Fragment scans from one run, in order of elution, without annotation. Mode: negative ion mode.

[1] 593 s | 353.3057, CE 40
strong (>30%): 353.3106
medium (5-30%): 96.9591 120.9620 148.9564 216.9468 239.2405 285.2440 300.9696 301.0108
weak (<5%): 57.0334 79.9567 88.0399 110.9130 170.9904 193.1888 264.9921 292.2509 309.2840 312.9940 332.9981

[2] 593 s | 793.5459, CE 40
strong (>30%): 300.9971 710.5978
medium (5-30%): 86.9655 158.8806 281.2506 334.2506 357.8065 398.0972 432.6674 645.7119

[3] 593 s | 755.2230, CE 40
strong (>30%): 78.9579 152.9951 279.2325 300.9969
medium (5-30%): 63.9921 71.0407 255.2359 280.2388 331.9146 439.9930

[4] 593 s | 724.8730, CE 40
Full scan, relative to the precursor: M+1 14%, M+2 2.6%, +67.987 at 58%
strong (>30%): 112.9856 300.9748 301.0168 316.9501 709.8864
medium (5-30%): 105.9053 111.9339 276.2971 597.2731

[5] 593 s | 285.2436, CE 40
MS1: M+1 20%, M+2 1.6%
strong (>30%): 239.2380 285.2437
weak (<5%): 148.9563 235.2070 237.2225

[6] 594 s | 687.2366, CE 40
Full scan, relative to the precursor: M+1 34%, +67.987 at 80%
strong (>30%): 215.8632
medium (5-30%): 72.1045 146.8247 255.2348 300.9768 301.0060 356.4357 483.2764

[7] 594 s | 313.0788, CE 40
strong (>30%): 91.0210 255.2331 283.2645
medium (5-30%): 74.9896 93.0010 301.0028
weak (<5%): 176.9618 252.9921 255.2045 264.9910 265.2565 272.9980 292.9854 297.0516 299.2259

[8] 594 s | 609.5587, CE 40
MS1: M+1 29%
strong (>30%): 158.9076 200.8066 300.9558 300.9702 301.0104 318.3373 411.2521

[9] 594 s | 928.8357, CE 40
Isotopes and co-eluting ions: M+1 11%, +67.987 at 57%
strong (>30%): 214.2219
medium (5-30%): 103.1008 129.9015 300.9660 301.0058 341.8961 407.0750

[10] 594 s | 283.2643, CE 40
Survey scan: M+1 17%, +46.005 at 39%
strong (>30%): 283.2686
weak (<5%): 178.9946 194.9910 214.9952 215.8958 216.9915 219.9694 235.0036 242.9875 258.2910 262.9950 266.9657

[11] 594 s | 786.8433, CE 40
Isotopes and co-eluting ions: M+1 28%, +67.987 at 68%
strong (>30%): 301.0020
medium (5-30%): 158.9517 158.9652 166.9547 300.9604 378.9203 401.3584 432.5260 470.2628 521.9366 714.1338

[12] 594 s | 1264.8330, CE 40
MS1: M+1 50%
strong (>30%): 216.0418 255.2320 483.2737
medium (5-30%): 152.9943 300.9785 408.0010

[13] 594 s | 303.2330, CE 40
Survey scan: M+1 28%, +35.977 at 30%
strong (>30%): 79.9562 112.9847 216.0309
medium (5-30%): 58.0889 59.0130 119.9885 166.9252 178.1318 185.8003 214.9942 216.0703 216.9927 220.9703 259.2462 262.9961 282.9825

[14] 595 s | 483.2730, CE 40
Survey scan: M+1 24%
strong (>30%): 255.2330 483.2731
medium (5-30%): 78.9579 152.9951
weak (<5%): 227.0329 255.2043 300.9693 301.0129

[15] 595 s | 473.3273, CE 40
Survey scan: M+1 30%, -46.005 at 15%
strong (>30%): 109.0647 429.3368 473.3331
medium (5-30%): 216.1525 357.3167 385.3529 411.3329
weak (<5%): 69.0336 93.9858 123.0451 149.0962 163.0775 205.1599 300.9702 353.9759 357.6529 455.3195

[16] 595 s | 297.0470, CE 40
strong (>30%): 149.0086 297.0473
medium (5-30%): 132.9814 160.9747 228.9910 256.9871 264.9848 281.0166
weak (<5%): 66.0341 92.9272 183.0135 223.0308 251.2399 276.9904

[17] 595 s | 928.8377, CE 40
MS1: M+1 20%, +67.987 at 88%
strong (>30%): 161.0541 300.9897 798.4351
medium (5-30%): 83.0698 97.9961

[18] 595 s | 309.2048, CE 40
strong (>30%): 96.9590 104.9528 241.2173
medium (5-30%): 112.9856 204.9904 240.9918 268.9873 300.9962
weak (<5%): 79.9571 102.9570 110.9753 151.0405 172.9422 212.0247 231.1778 265.2570 288.9920 291.2037

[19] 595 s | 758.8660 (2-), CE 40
strong (>30%): 255.2320 279.2321 301.0010 710.3011
medium (5-30%): 110.6719 142.0724 190.0214 229.8981 253.9570 271.2269 295.2238 428.0381 479.6544 1079.9238 1124.8965

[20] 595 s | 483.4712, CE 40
strong (>30%): 152.9951 255.2330
medium (5-30%): 78.9579
weak (<5%): 213.8959 227.0328

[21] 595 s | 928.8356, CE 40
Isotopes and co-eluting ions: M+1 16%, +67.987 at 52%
strong (>30%): 300.9831
medium (5-30%): 294.8931 362.9355 863.6754

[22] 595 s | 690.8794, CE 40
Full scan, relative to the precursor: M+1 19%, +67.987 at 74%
strong (>30%): 301.0069
medium (5-30%): 64.9589 66.0457 67.0959 143.9608 340.9712

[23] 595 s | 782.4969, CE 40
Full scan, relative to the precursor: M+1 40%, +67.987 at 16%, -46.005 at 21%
strong (>30%): 300.9913 711.5355
medium (5-30%): 78.9588 711.6712

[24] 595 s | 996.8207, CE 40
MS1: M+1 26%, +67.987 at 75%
strong (>30%): 217.9184
medium (5-30%): 78.0934 222.9934 241.8964 300.9926 454.9308 584.9377 693.4124

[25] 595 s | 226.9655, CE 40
strong (>30%): 130.9827 158.9778
medium (5-30%): 78.9584 86.9933 102.9875 114.9878 142.9933 152.9952 163.0003 178.9946 206.9896 210.9748
weak (<5%): 53.9738 61.0614 70.9981 79.0813 92.9954 140.9958 181.0724 187.0019 192.0652 209.1190

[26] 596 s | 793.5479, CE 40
strong (>30%): 57.8887 112.9851 223.8676 279.2352 281.2517 300.9522 301.0052 550.5541 709.5034

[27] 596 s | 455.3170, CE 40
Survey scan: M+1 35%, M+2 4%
strong (>30%): 395.2958 411.3271 455.3164
medium (5-30%): 109.0647 112.9845 114.9887 180.9740 182.9787 248.9628 250.9682 300.9884 353.2849 355.3005
weak (<5%): 69.0339 367.3060 377.2886 383.2934 383.3416 393.2812 409.3148

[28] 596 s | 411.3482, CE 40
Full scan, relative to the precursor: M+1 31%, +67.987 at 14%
strong (>30%): 109.0661 152.9970 216.2276 216.2538 395.2960
medium (5-30%): 78.9586 131.9316 155.0004 159.0458 181.8688 215.9064 223.2082 239.2040 300.9754 301.0073 339.4118 347.3384 353.2920 355.3015 365.3480 393.2812

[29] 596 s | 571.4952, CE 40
strong (>30%): 78.9578 152.9951 216.2152 241.2175 255.2332
medium (5-30%): 96.9694 134.1115 148.1385 216.1888 241.0150 301.0038

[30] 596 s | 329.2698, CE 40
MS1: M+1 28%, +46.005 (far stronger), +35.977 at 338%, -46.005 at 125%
strong (>30%): 329.2704
medium (5-30%): 72.9923 75.0080 90.9329 146.9235 192.9298 240.9916 288.9902 301.0104 308.9990
weak (<5%): 249.0000

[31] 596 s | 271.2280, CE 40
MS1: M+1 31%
strong (>30%): 225.2222 271.2280
medium (5-30%): 204.9911
weak (<5%): 53.9759 166.9945 187.0009 202.9941 211.0024 231.0091 249.8692 250.2946 250.9941 253.2202

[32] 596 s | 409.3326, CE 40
strong (>30%): 78.9579 152.9950
medium (5-30%): 363.3268 409.3361
weak (<5%): 96.9684 171.0075 255.2344 300.9968

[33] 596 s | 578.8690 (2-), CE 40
strong (>30%): 102.9557 112.9847 238.9322 306.9189
medium (5-30%): 170.9453 214.2123 214.2384 248.9606 300.9890 374.9119 510.2951
weak (<5%): 87.0568 180.9740 238.9560 255.2344 273.1947 275.2873 282.2542 349.4837 374.8640 497.2232 996.7156

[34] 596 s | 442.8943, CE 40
strong (>30%): 102.9556 109.0648 238.9316 399.3265
medium (5-30%): 107.0496 112.9857 170.9456 248.9641 289.2525 300.9745 306.9222 325.2977 381.3251 382.9996
weak (<5%): 53.9788 93.9915 190.8459

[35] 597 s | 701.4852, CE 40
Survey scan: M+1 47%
strong (>30%): 213.7583 213.7842
medium (5-30%): 237.2790 246.0595 300.9729 301.0125 318.0255 371.0959 428.7473

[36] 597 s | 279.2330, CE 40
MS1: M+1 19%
strong (>30%): 279.2329
weak (<5%): 279.1636 279.1848 279.2003

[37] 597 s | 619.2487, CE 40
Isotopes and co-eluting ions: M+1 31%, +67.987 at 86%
strong (>30%): 112.9852 255.2361 300.9984 483.2845

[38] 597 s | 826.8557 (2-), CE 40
strong (>30%): 279.2328 766.5399
medium (5-30%): 215.9271 277.2177 281.2486
weak (<5%): 168.0424 224.0668 300.9848

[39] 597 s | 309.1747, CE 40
strong (>30%): 241.2174
medium (5-30%): 96.9590 104.9528 309.1768
weak (<5%): 112.9860 215.9396 241.1781 241.1916

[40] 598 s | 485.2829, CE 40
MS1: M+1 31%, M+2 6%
strong (>30%): 485.2828
weak (<5%): 53.9192 53.9226 62.9630 78.9578 280.1243 300.9733 421.3111 469.2506

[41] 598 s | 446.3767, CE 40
strong (>30%): 146.9602 174.9555 242.9434
medium (5-30%): 118.9657 163.0755 213.9514 213.9774 300.9968 310.9351
weak (<5%): 112.9854 134.1049 135.0821 159.1522 231.2730 353.3427 429.3872

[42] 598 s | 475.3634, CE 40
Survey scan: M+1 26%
strong (>30%): 85.0500 159.1503 175.0399 276.9921 300.9979

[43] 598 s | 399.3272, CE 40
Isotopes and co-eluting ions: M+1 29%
strong (>30%): 301.0033 399.3268
medium (5-30%): 92.9288 107.0499 109.0658 194.9261 300.9613 325.2566 325.2961 327.2738 379.0002 381.3229
weak (<5%): 85.8823

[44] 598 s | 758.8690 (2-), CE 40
strong (>30%): 221.6440 221.6656 255.2324 271.2266 279.2324 300.9874
medium (5-30%): 128.9897 153.1272 375.5884 394.3360 398.6882 411.8700 492.1131

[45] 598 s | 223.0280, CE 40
strong (>30%): 223.0280
medium (5-30%): 74.9896 149.0087
weak (<5%): 93.0002 112.9855 116.9959 182.9892 202.9929 206.9966

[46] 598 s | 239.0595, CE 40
strong (>30%): 223.0280
medium (5-30%): 74.9897 91.0209 102.9557
weak (<5%): 112.9855 149.0103 222.9931 223.0047

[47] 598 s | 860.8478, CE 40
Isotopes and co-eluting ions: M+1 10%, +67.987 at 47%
strong (>30%): 300.9640 301.0163 420.3983
medium (5-30%): 128.0936 412.0679 709.3404

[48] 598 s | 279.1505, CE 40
strong (>30%): 261.2266

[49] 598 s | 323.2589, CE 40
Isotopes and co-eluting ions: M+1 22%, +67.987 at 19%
strong (>30%): 215.0299 215.0564 279.2693 323.2589
medium (5-30%): 66.8885 178.9934 186.9412 198.9999 216.9913 219.0079 254.9293 255.2363 262.9971 277.2559 300.9793 301.0120 302.9894 303.1855

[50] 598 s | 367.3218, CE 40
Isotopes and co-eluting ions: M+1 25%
strong (>30%): 367.3242
medium (5-30%): 130.9340 149.0972 205.1614 223.0007 255.2347 286.9956 300.9700 301.0117 323.2998 349.3137
weak (<5%): 88.9743 347.0033

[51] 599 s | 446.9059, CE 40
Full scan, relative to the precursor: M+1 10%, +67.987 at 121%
strong (>30%): 146.9603 174.9555 242.9435
medium (5-30%): 163.0755 300.9964 310.9349
weak (<5%): 118.9657 225.0092

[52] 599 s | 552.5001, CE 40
strong (>30%): 112.9846 348.2237 552.5002
medium (5-30%): 225.2223 280.2362 484.2739
weak (<5%): 113.9879 180.9728 237.2234 248.9620 253.2182 255.2336 256.2370 271.2284 278.2514 279.2339 296.2604 298.2734 300.9939 347.2219 416.2124 484.2024

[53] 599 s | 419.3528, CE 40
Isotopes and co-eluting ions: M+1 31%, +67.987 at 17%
strong (>30%): 419.3537
medium (5-30%): 300.9987
weak (<5%): 53.0132 77.9694 81.0333 141.1289 231.2155 399.0037 401.3347 417.3396

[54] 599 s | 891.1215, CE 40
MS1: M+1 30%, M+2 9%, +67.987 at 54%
strong (>30%): 62.4609 300.9870
medium (5-30%): 62.3932 62.4641 66.2317 66.5531 115.5624 134.9659 711.1877

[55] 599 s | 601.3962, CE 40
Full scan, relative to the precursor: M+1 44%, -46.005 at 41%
strong (>30%): 213.9490 213.9751
medium (5-30%): 243.7216 255.2343 300.9728 301.0145

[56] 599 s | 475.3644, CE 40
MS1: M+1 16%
strong (>30%): 300.9620 301.0040
medium (5-30%): 51.9224 100.0246 104.9535 147.1439 150.8717 222.8182 323.2303 367.6811 404.3171

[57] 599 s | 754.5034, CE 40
strong (>30%): 78.9586 152.9971 279.2335 300.9598 301.0084
medium (5-30%): 78.0658 197.8685 407.2866 693.5513 710.5472

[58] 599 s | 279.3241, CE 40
strong (>30%): 279.2331
weak (<5%): 279.1632 279.1853 279.2007

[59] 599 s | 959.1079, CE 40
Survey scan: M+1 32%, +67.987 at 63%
strong (>30%): 300.9822 301.0382 710.5474
medium (5-30%): 102.0013 125.1255 505.5439 887.5400

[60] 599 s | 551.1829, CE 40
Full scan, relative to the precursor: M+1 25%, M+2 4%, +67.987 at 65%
strong (>30%): 112.9846 279.2330 347.2206
medium (5-30%): 180.9727 219.7569 255.2332 415.2084 483.2784
weak (<5%): 152.9962 248.9600 483.2017

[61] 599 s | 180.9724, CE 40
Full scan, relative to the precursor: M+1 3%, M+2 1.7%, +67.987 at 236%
strong (>30%): 112.9845
weak (<5%): 101.0233 149.0089

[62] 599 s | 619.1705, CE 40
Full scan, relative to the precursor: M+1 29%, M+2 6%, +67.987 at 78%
strong (>30%): 112.9846 279.2336 347.2213
medium (5-30%): 50.9536 129.9094 180.9748 222.8710 248.9629 300.9647 301.0056 415.2134

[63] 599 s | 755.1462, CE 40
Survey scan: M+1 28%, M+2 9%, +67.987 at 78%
strong (>30%): 78.9586 112.9845 152.9969 279.2331 300.9712 301.0148
medium (5-30%): 79.0550 125.1452 177.9759 195.1375 208.8698 244.0212 255.2367 256.2405 280.2419 316.9536 333.1988 438.7549 710.3478 710.4726 716.3246

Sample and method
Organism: Triticum aestivum
Mass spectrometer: Thermo Q Exactive HF-X Orbitrap
Preparation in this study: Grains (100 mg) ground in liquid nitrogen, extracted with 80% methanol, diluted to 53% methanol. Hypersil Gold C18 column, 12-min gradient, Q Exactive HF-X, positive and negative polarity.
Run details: strain: Zhengmai 7698; extract: 80% methanol; material: grain; method: negative polarity, C18; cultivar: ZM7698
Dataset: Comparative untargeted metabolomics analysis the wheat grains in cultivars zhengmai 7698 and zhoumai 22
